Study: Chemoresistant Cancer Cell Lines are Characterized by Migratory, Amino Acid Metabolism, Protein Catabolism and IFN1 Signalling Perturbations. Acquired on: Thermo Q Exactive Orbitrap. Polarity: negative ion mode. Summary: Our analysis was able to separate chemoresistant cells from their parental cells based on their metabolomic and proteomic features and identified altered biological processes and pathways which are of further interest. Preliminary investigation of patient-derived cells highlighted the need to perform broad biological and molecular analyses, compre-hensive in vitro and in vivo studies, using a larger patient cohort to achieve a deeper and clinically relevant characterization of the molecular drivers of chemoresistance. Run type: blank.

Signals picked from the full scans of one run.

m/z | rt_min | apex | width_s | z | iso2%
89.024 | 0.48 | 1.4e6 | 189 | - | -
105.936 | 0.53 | 3.2e6 | 37 | - | -
96.935 | 1.16 | 4.8e6 | 78 | - | -
96.970 | 1.74 | 2.2e6 | 118 | - | -
96.935 | 1.77 | 5.5e6 | 38 | - | -
96.935 | 2.32 | 4.0e6 | 16 | - | -
96.935 | 2.53 | 4.1e6 | 8 | - | -
96.935 | 2.76 | 4.0e6 | 16 | - | -
96.935 | 3.04 | 4.1e6 | 27 | - | -
283.264 | 3.23 | 3.6e6 | 19 | - | -
255.233 | 3.30 | 6.6e6 | 22 | 1 | -
205.159 | 3.41 | 8.6e5 | 20 | - | -
293.176 | 3.45 | 1.9e6 | 14 | 1 | -
199.170 | 3.47 | 3.0e6 | 12 | 1 | -
309.171 | 3.47 | 9.3e5 | 12 | - | -
96.935 | 3.48 | 4.4e6 | 18 | - | -
171.139 | 3.59 | 1.6e6 | 10 | 1 | -
157.123 | 3.71 | 8.1e6 | 8 | 1 | -
143.108 | 3.91 | 1.0e6 | 10 | - | -
242.176 | 4.04 | 2.2e6 | 11 | 1 | -
96.935 | 4.10 | 4.8e6 | 13 | - | -
105.936 | 4.18 | 3.7e6 | 214 | - | -
96.970 | 4.26 | 1.7e6 | 111 | - | -
228.160 | 4.36 | 1.1e6 | 8 | - | -
96.935 | 4.41 | 4.7e6 | 13 | - | -
96.935 | 4.47 | 6.0e6 | 4 | - | -
96.935 | 4.51 | 6.4e6 | 12 | - | -
194.834 | 4.54 | 1.5e6 | 422 | - | -
214.798 | 4.56 | 1.7e7 | 701 | - | -
212.800 | 4.56 | 1.1e7 | 667 | - | -
321.696 | 4.56 | 2.1e6 | 52 | - | -
323.694 | 4.56 | 2.0e6 | 26 | - | -
316.692 | 4.56 | 1.4e6 | 73 | - | -
178.866 | 4.56 | 1.1e6 | 61 | - | -
325.691 | 4.56 | 1.1e6 | 31 | - | -
314.695 | 4.57 | 2.5e6 | 124 | - | -
310.699 | 4.57 | 1.3e6 | 86 | - | -
319.698 | 4.57 | 1.0e6 | 31 | - | -
305.728 | 4.57 | 9.7e5 | 28 | - | -
312.697 | 4.59 | 2.5e6 | 171 | - | -
176.868 | 4.60 | 1.2e6 | 58 | - | -
196.832 | 4.62 | 1.9e6 | 429 | - | -
216.795 | 4.66 | 9.5e6 | 620 | - | -
105.936 | 4.66 | 3.9e6 | 103 | - | -
303.730 | 4.66 | 1.3e6 | 19 | - | -
149.061 | 4.68 | 3.2e6 | 7 | - | -
218.793 | 4.68 | 2.5e6 | 424 | - | -
96.935 | 4.71 | 5.5e6 | 15 | - | -
214.145 | 4.75 | 9.6e5 | 8 | - | -
112.985 | 4.82 | 1.2e6 | 12 | - | -
96.935 | 5.04 | 4.7e6 | 7 | - | -
98.934 | 5.10 | 2.4e6 | 83 | - | -
96.935 | 5.19 | 4.7e6 | 7 | - | -
96.935 | 5.57 | 4.5e6 | 10 | - | -
565.558 | 5.66 | 1.1e6 | 107 | - | -
96.935 | 5.85 | 4.6e6 | 12 | - | -
96.935 | 5.91 | 4.4e6 | 5 | - | -
96.935 | 6.00 | 4.6e6 | 5 | - | -
285.799 | 6.06 | 1.2e6 | 301 | - | -
96.935 | 6.07 | 4.6e6 | 15 | - | -
105.936 | 6.09 | 3.7e6 | 56 | - | -
96.935 | 6.32 | 4.3e6 | 5 | - | -
96.935 | 6.39 | 4.7e6 | 6 | - | -
121.029 | 6.47 | 2.3e6 | 12 | - | -
96.935 | 6.50 | 4.5e6 | 7 | - | -
96.935 | 6.59 | 4.4e6 | 10 | - | -
96.970 | 6.62 | 1.5e6 | 162 | - | -
283.801 | 6.68 | 8.8e5 | 257 | - | -
186.113 | 6.74 | 1.2e6 | 12 | - | -
96.935 | 6.85 | 4.5e6 | 10 | - | -
96.935 | 6.91 | 4.4e6 | 7 | - | -
96.935 | 7.07 | 4.4e6 | 8 | - | -
96.935 | 7.36 | 4.2e6 | 7 | - | -
98.934 | 7.39 | 2.3e6 | 21 | - | -
96.935 | 7.45 | 4.1e6 | 5 | - | -
98.934 | 7.50 | 2.2e6 | 13 | - | -
96.935 | 7.59 | 4.3e6 | 9 | - | -
96.935 | 7.69 | 4.0e6 | 6 | - | -
98.934 | 7.69 | 2.1e6 | 6 | - | -
96.935 | 7.95 | 4.2e6 | 12 | - | -
98.934 | 8.06 | 2.2e6 | 77 | - | -
96.970 | 8.16 | 1.2e6 | 29 | - | -
295.768 | 8.30 | 1.3e6 | 342 | - | -
185.105 | 8.69 | 9.0e5 | 87 | - | -
96.935 | 8.87 | 4.3e6 | 11 | - | -
297.766 | 8.87 | 8.5e5 | 396 | - | -
300.758 | 8.94 | 1.1e6 | 485 | - | -
96.935 | 9.01 | 4.0e6 | 8 | - | -
96.935 | 9.12 | 4.2e6 | 4 | - | -
96.935 | 9.16 | 4.1e6 | 5 | - | -
371.218 | 9.16 | 2.7e6 | 124 | - | -
96.935 | 9.41 | 4.1e6 | 11 | - | -
98.934 | 9.44 | 2.0e6 | 19 | - | -
274.801 | 9.59 | 1.2e6 | 272 | - | -
96.935 | 9.65 | 4.0e6 | 14 | - | -
98.934 | 9.83 | 1.9e6 | 46 | - | -
94.980 | 9.89 | 1.4e6 | 354 | - | -
189.864 | 10.00 | 1.2e6 | 254 | - | -
205.832 | 10.16 | 7.0e7 | 600 | 1 | 40
203.834 | 10.16 | 5.8e7 | 601 | - | -
209.827 | 10.24 | 4.0e6 | 479 | - | -
187.866 | 10.25 | 4.9e6 | 356 | - | -
276.799 | 10.25 | 1.7e6 | 251 | - | -
130.087 | 10.30 | 9.4e5 | 383 | - | -
96.935 | 10.33 | 3.8e6 | 11 | - | -
96.970 | 10.44 | 1.3e6 | 117 | - | -
94.980 | 10.54 | 1.4e6 | 73 | - | -
96.935 | 10.56 | 3.8e6 | 17 | - | -
98.934 | 10.56 | 2.0e6 | 12 | - | -
96.970 | 10.60 | 1.1e6 | 10 | - | -
98.934 | 10.75 | 1.9e6 | 22 | - | -
96.935 | 10.97 | 3.5e6 | 23 | - | -
166.054 | 11.21 | 6.2e6 | 368 | - | -
171.066 | 11.29 | 9.9e5 | 11 | - | -
96.935 | 11.44 | 3.4e6 | 16 | - | -
257.785 | 11.56 | 9.4e5 | 25 | - | -
159.887 | 11.59 | 2.1e6 | 27 | - | -
161.884 | 11.59 | 1.3e6 | 56 | - | -
259.782 | 11.59 | 1.3e6 | 22 | - | -
141.920 | 11.59 | 8.7e5 | 20 | - | -
98.934 | 11.76 | 1.5e6 | 14 | - | -
96.935 | 11.82 | 2.8e6 | 5 | - | -
96.935 | 11.88 | 2.9e6 | 9 | - | -
534.449 | 11.95 | 9.8e5 | 107 | - | -
96.970 | 12.12 | 1.3e6 | 105 | - | -
430.558 | 12.36 | 9.2e5 | 121 | - | -
336.654 | 12.70 | 1.5e6 | 118 | - | -
96.970 | 12.85 | 1.1e6 | 84 | - | -
238.756 | 12.99 | 2.0e6 | 130 | - | -
89.024 | 13.29 | 9.5e5 | 39 | - | -
100.985 | 13.40 | 2.1e7 | 18 | - | -
100.985 | 13.46 | 2.3e7 | 4 | - | -
96.935 | 13.47 | 9.7e5 | 37 | - | -
136.863 | 13.61 | 1.5e7 | 78 | - | -
138.860 | 13.61 | 2.0e6 | 68 | - | -
134.865 | 13.62 | 3.9e7 | 63 | - | -
132.868 | 13.62 | 3.4e7 | 79 | - | -
89.024 | 13.65 | 8.7e5 | 19 | - | -
100.985 | 13.70 | 3.3e7 | 15 | - | -
100.985 | 13.82 | 3.9e7 | 8 | - | -
100.985 | 13.99 | 4.5e7 | 9 | - | -
100.985 | 14.05 | 4.7e7 | 4 | - | -
100.985 | 14.36 | 5.7e7 | 20 | - | -
228.908 | 14.42 | 9.8e5 | 7 | - | -
94.980 | 14.49 | 1.9e6 | 240 | - | -
228.969 | 14.55 | 9.1e5 | 18 | - | -
100.985 | 14.62 | 6.6e7 | 14 | - | -
100.985 | 14.67 | 6.4e7 | 4 | - | -
758.776 | 14.70 | 1.7e6 | 22 | - | -
703.823 | 14.70 | 1.1e6 | 17 | - | -
893.771 | 14.73 | 1.1e6 | 19 | - | -
873.762 | 14.74 | 8.3e5 | 9 | - | -
767.798 | 14.77 | 9.8e5 | 11 | - | -
937.734 | 14.77 | 9.3e5 | 12 | - | -
558.343 | 14.77 | 9.0e5 | 34 | - | -
992.686 | 14.82 | 1.1e6 | 23 | - | -
100.985 | 14.85 | 7.0e7 | 14 | - | -
441.890 | 14.85 | 1.5e6 | 104 | - | -
188.939 | 14.86 | 1.3e8 | 186 | - | -
751.455 | 14.86 | 9.0e5 | 5 | - | -
655.789 | 14.86 | 8.6e5 | 6 | - | -
875.731 | 14.91 | 1.1e6 | 21 | - | -
228.894 | 14.91 | 1.1e6 | 11 | - | -
909.708 | 14.95 | 9.4e5 | 20 | - | -
100.985 | 14.97 | 7.3e7 | 7 | - | -
527.339 | 14.98 | 1.5e6 | 37 | - | -
838.056 | 14.98 | 1.2e6 | 20 | - | -
972.680 | 15.04 | 1.3e6 | 25 | - | -
831.770 | 15.04 | 8.4e5 | 9 | - | -
189.864 | 15.06 | 1.6e6 | 138 | - | -
825.224 | 15.06 | 1.2e6 | 20 | - | -
379.387 | 15.06 | 8.6e5 | 14 | - | -
314.917 | 15.07 | 1.5e6 | 5 | - | -
168.973 | 15.07 | 8.5e5 | 68 | - | -
664.307 | 15.07 | 8.4e5 | 23 | - | -
207.953 | 15.10 | 1.5e6 | 158 | - | -
738.112 | 15.10 | 1.4e6 | 26 | - | -
150.962 | 15.10 | 1.1e6 | 34 | - | -
334.918 | 15.10 | 1.1e6 | 13 | - | -
723.456 | 15.10 | 1.1e6 | 39 | - | -
711.433 | 15.12 | 8.6e5 | 11 | - | -
611.325 | 15.15 | 1.2e6 | 6 | - | -
463.871 | 15.15 | 9.7e5 | 24 | - | -
773.432 | 15.15 | 9.1e5 | 13 | - | -
864.728 | 15.16 | 1.4e6 | 30 | - | -
789.402 | 15.18 | 1.9e6 | 7 | - | -
695.307 | 15.18 | 1.1e6 | 17 | - | -
190.943 | 15.19 | 2.4e6 | 162 | - | -
823.409 | 15.21 | 8.7e5 | 12 | - | -
1142.614 | 15.24 | 9.1e5 | 13 | - | -
904.760 | 15.25 | 1.4e6 | 14 | - | -
96.988 | 15.27 | 2.3e6 | 89 | - | -
724.772 | 15.27 | 1.1e6 | 13 | - | -
208.954 | 15.27 | 9.5e5 | 44 | - | -
845.729 | 15.28 | 9.3e5 | 18 | - | -
187.866 | 15.30 | 6.0e6 | 154 | - | -
751.449 | 15.30 | 1.1e6 | 10 | - | -
739.427 | 15.30 | 1.0e6 | 17 | - | -
873.762 | 15.30 | 1.0e6 | 10 | - | -
463.370 | 15.30 | 9.9e5 | 7 | - | -
569.833 | 15.30 | 9.3e5 | 19 | - | -
829.795 | 15.30 | 8.8e5 | 33 | - | -
524.868 | 15.31 | 3.7e6 | 122 | - | -
778.789 | 15.31 | 1.4e6 | 23 | - | -
774.749 | 15.31 | 8.8e5 | 7 | - | -
190.955 | 15.33 | 1.8e6 | 129 | - | -
686.778 | 15.33 | 1.4e6 | 32 | - | -
873.378 | 15.33 | 1.3e6 | 13 | - | -
772.744 | 15.33 | 8.9e5 | 26 | - | -
919.697 | 15.33 | 8.4e5 | 43 | - | -
752.766 | 15.35 | 1.1e6 | 8 | - | -
682.122 | 15.36 | 1.2e6 | 25 | - | -
168.961 | 15.36 | 1.0e6 | 18 | - | -
746.754 | 15.38 | 1.7e6 | 14 | - | -
692.832 | 15.38 | 9.9e5 | 14 | - | -
100.985 | 15.39 | 7.6e7 | 24 | - | -
689.449 | 15.39 | 9.5e5 | 15 | - | -
817.397 | 15.39 | 8.5e5 | 5 | - | -
695.463 | 15.41 | 1.3e6 | 16 | - | -
1056.650 | 15.41 | 8.6e5 | 6 | - | -
701.474 | 15.42 | 1.1e6 | 22 | - | -
591.817 | 15.42 | 9.3e5 | 61 | - | -
764.788 | 15.42 | 8.9e5 | 13 | - | -
1160.627 | 15.42 | 8.4e5 | 24 | - | -
335.899 | 15.44 | 4.9e6 | 154 | - | -
124.001 | 15.44 | 2.2e6 | 183 | - | -
895.745 | 15.44 | 1.4e6 | 28 | - | -
878.209 | 15.44 | 1.1e6 | 18 | - | -
156.955 | 15.44 | 9.0e5 | 36 | - | -
686.279 | 15.45 | 2.3e6 | 34 | - | -
611.324 | 15.45 | 1.3e6 | 15 | - | -
1037.653 | 15.45 | 9.8e5 | 50 | - | -
228.969 | 15.45 | 8.6e5 | 11 | - | -
972.679 | 15.47 | 1.5e6 | 14 | - | -
558.342 | 15.47 | 9.7e5 | 33 | - | -
873.762 | 15.47 | 9.1e5 | 6 | - | -
189.942 | 15.48 | 3.7e6 | 179 | - | -
831.769 | 15.48 | 1.1e6 | 17 | - | -
362.891 | 15.48 | 9.7e5 | 102 | - | -
633.801 | 15.48 | 9.4e5 | 16 | - | -
754.080 | 15.50 | 2.7e6 | 14 | - | -
145.978 | 15.50 | 1.8e6 | 119 | - | -
602.306 | 15.50 | 1.1e6 | 5 | - | -
661.451 | 15.50 | 1.1e6 | 22 | - | -
737.298 | 15.50 | 8.7e5 | 28 | - | -
100.985 | 15.51 | 7.9e7 | 10 | - | -
736.796 | 15.51 | 4.2e6 | 82 | - | -
860.046 | 15.51 | 1.6e6 | 30 | - | -
751.449 | 15.51 | 1.1e6 | 6 | - | -
421.378 | 15.51 | 1.0e6 | 6 | - | -
667.469 | 15.51 | 9.8e5 | 8 | - | -
747.788 | 15.53 | 3.2e6 | 86 | - | -
535.859 | 15.53 | 1.7e6 | 7 | - | -
440.886 | 15.54 | 1.6e7 | 155 | - | -
725.805 | 15.54 | 2.6e6 | 25 | - | -
853.751 | 15.54 | 2.0e6 | 64 | - | -
202.952 | 15.54 | 1.8e6 | 80 | - | -
418.904 | 15.54 | 1.2e6 | 59 | - | -
913.777 | 15.54 | 1.2e6 | 10 | - | -
577.850 | 15.54 | 1.0e6 | 24 | - | -
206.950 | 15.56 | 4.4e7 | 185 | - | -
420.878 | 15.56 | 5.3e6 | 92 | - | -
105.936 | 15.56 | 3.5e6 | 230 | - | -
789.781 | 15.56 | 2.4e6 | 9 | - | -
771.741 | 15.57 | 6.9e6 | 99 | - | -
276.799 | 15.57 | 1.5e6 | 72 | - | -
1142.612 | 15.57 | 9.6e5 | 10 | - | -
884.752 | 15.57 | 9.3e5 | 14 | - | -
505.360 | 15.57 | 8.7e5 | 5 | - | -
613.798 | 15.59 | 5.2e6 | 112 | - | -
1003.667 | 15.59 | 1.8e6 | 28 | - | -
773.432 | 15.59 | 1.1e6 | 28 | - | -
480.852 | 15.59 | 9.1e5 | 54 | - | -
336.895 | 15.60 | 1.1e7 | 133 | 1 | -
547.827 | 15.60 | 1.2e6 | 13 | - | -
915.752 | 15.60 | 1.0e6 | 22 | - | -
507.834 | 15.62 | 3.7e6 | 122 | - | -
886.725 | 15.62 | 3.2e6 | 83 | - | -
580.316 | 15.62 | 2.4e6 | 76 | 2 | -
1001.329 | 15.62 | 8.4e5 | 10 | - | -
401.369 | 15.63 | 7.9e6 | 119 | - | -
256.927 | 15.63 | 1.7e6 | 57 | - | -
842.759 | 15.63 | 1.7e6 | 44 | - | -
708.804 | 15.63 | 1.2e6 | 5 | - | -
188.922 | 15.63 | 1.2e6 | 167 | - | -
379.387 | 15.63 | 1.1e6 | 19 | - | -
463.369 | 15.63 | 1.1e6 | 11 | - | -
774.748 | 15.63 | 9.2e5 | 19 | - | -
314.900 | 15.65 | 9.8e6 | 127 | - | -
654.787 | 15.65 | 7.9e6 | 89 | - | -
379.889 | 15.65 | 1.9e6 | 24 | - | -
845.227 | 15.65 | 1.2e6 | 27 | - | -
977.749 | 15.65 | 9.5e5 | 26 | - | -
295.906 | 15.66 | 6.1e6 | 152 | - | -
820.779 | 15.66 | 2.3e6 | 17 | - | -
840.787 | 15.66 | 1.6e6 | 36 | - | -
862.770 | 15.66 | 1.5e6 | 62 | - | -
825.225 | 15.66 | 1.4e6 | 49 | - | -
485.352 | 15.66 | 1.4e6 | 46 | - | -
358.908 | 15.66 | 8.6e5 | 38 | - | -
453.849 | 15.68 | 7.3e6 | 117 | - | -
694.805 | 15.68 | 4.8e6 | 81 | - | -
451.877 | 15.68 | 3.4e6 | 45 | - | -
672.824 | 15.68 | 2.8e6 | 52 | - | -
906.734 | 15.68 | 1.9e6 | 48 | - | -
1015.673 | 15.68 | 1.4e6 | 75 | - | -
486.854 | 15.68 | 1.3e6 | 62 | - | -
527.841 | 15.68 | 1.1e6 | 42 | - | -
660.143 | 15.68 | 1.1e6 | 6 | - | -
717.783 | 15.68 | 1.0e6 | 5 | - | -
663.805 | 15.69 | 4.7e6 | 100 | - | -
983.669 | 15.69 | 3.2e6 | 22 | - | -
760.092 | 15.69 | 1.4e6 | 18 | - | -
664.306 | 15.69 | 9.5e5 | 33 | - | -
782.074 | 15.69 | 9.3e5 | 6 | - | -
924.767 | 15.69 | 8.4e5 | 5 | - | -
228.931 | 15.71 | 1.8e8 | 178 | - | -
184.968 | 15.71 | 4.8e7 | 196 | - | -
389.876 | 15.71 | 1.6e7 | 116 | 1 | -
601.805 | 15.71 | 5.4e6 | 92 | - | -
167.961 | 15.71 | 1.7e6 | 124 | - | -
772.744 | 15.71 | 1.2e6 | 47 | - | -
694.148 | 15.71 | 8.7e5 | 5 | - | -
748.288 | 15.71 | 8.4e5 | 18 | - | -
368.883 | 15.72 | 4.4e6 | 105 | - | -
641.823 | 15.72 | 3.7e6 | 81 | - | -
727.778 | 15.72 | 2.5e6 | 40 | - | -
798.797 | 15.72 | 2.0e6 | 44 | - | -
873.379 | 15.72 | 2.0e6 | 30 | - | -
334.880 | 15.72 | 1.9e6 | 5 | - | -
580.817 | 15.72 | 1.8e6 | 5 | - | -
792.243 | 15.72 | 1.6e6 | 12 | - | -
496.343 | 15.72 | 1.0e6 | 9 | - | -
711.431 | 15.72 | 1.0e6 | 5 | - | -
872.070 | 15.72 | 9.6e5 | 8 | - | -
294.937 | 15.72 | 8.6e5 | 5 | - | -
718.759 | 15.74 | 1.6e7 | 112 | - | -
703.823 | 15.74 | 1.5e6 | 58 | - | -
123.971 | 15.74 | 1.1e6 | 86 | - | -
719.094 | 15.74 | 1.0e6 | 6 | - | -
560.315 | 15.75 | 2.1e6 | 52 | - | -
143.991 | 15.75 | 1.2e6 | 59 | - | -
577.850 | 15.75 | 8.5e5 | 15 | - | -
665.777 | 15.77 | 1.3e7 | 95 | - | -
348.387 | 15.77 | 9.6e6 | 121 | 2 | -
643.796 | 15.77 | 3.6e6 | 84 | - | -
789.402 | 15.77 | 2.4e6 | 23 | - | -
738.111 | 15.77 | 2.1e6 | 19 | - | -
508.836 | 15.77 | 2.0e6 | 107 | - | -
898.207 | 15.77 | 1.2e6 | 28 | - | -
1160.627 | 15.77 | 1.0e6 | 4 | - | -
376.887 | 15.77 | 1.0e6 | 14 | - | -
792.743 | 15.77 | 9.9e5 | 43 | - | -
103.412 | 15.77 | 9.2e5 | 23 | - | -
931.190 | 15.77 | 8.8e5 | 5 | - | -
367.881 | 15.78 | 7.4e7 | 131 | - | -
440.860 | 15.78 | 4.3e7 | 148 | - | -
610.823 | 15.78 | 5.2e6 | 111 | - | -
716.787 | 15.78 | 3.7e6 | 50 | - | -
485.853 | 15.78 | 2.7e6 | 122 | - | -
970.686 | 15.78 | 2.3e6 | 75 | - | -
928.714 | 15.78 | 1.6e6 | 14 | - | -
633.299 | 15.78 | 1.6e6 | 26 | 2 | -
546.820 | 15.80 | 1.6e7 | 143 | - | -
559.813 | 15.80 | 1.4e7 | 116 | - | -
527.340 | 15.80 | 1.9e6 | 10 | - | -
688.136 | 15.80 | 1.6e6 | 24 | - | -
655.289 | 15.80 | 1.6e6 | 25 | - | -
961.687 | 15.80 | 1.4e6 | 16 | - | -
750.261 | 15.80 | 8.7e5 | 29 | - | -
294.903 | 15.81 | 1.5e8 | 162 | - | -
652.818 | 15.81 | 4.6e6 | 81 | - | -
96.988 | 15.81 | 2.5e6 | 30 | - | -
474.361 | 15.81 | 1.6e6 | 33 | - | -
845.727 | 15.81 | 1.0e6 | 17 | - | -
1050.743 | 15.81 | 1.0e6 | 13 | - | -
454.852 | 15.81 | 9.6e5 | 10 | - | -
1036.652 | 15.83 | 6.3e6 | 98 | - | -
250.939 | 15.83 | 4.5e6 | 183 | - | -
767.414 | 15.83 | 2.8e6 | 19 | - | -
822.751 | 15.83 | 2.4e6 | 69 | - | -
704.105 | 15.83 | 1.2e6 | 29 | - | -
355.919 | 15.83 | 1.2e6 | 33 | - | -
484.849 | 15.84 | 3.4e7 | 142 | - | -
268.924 | 15.84 | 2.0e7 | 162 | - | -
791.741 | 15.84 | 6.3e6 | 97 | - | -
295.405 | 15.84 | 3.7e6 | 131 | - | -
864.734 | 15.84 | 2.7e6 | 56 | - | -
723.458 | 15.84 | 1.6e6 | 14 | - | -
432.369 | 15.84 | 1.4e6 | 34 | - | -
482.877 | 15.84 | 1.2e6 | 21 | - | -
483.866 | 15.84 | 9.8e5 | 39 | - | -
100.985 | 15.86 | 8.3e7 | 31 | - | -
568.832 | 15.86 | 9.0e6 | 121 | - | -
758.779 | 15.86 | 4.1e6 | 23 | - | -
739.761 | 15.86 | 1.8e6 | 6 | - | -
702.791 | 15.86 | 1.8e6 | 18 | - | -
163.963 | 15.86 | 1.7e6 | 99 | - | -
754.415 | 15.86 | 1.6e6 | 5 | - | -
756.805 | 15.86 | 1.6e6 | 56 | - | -
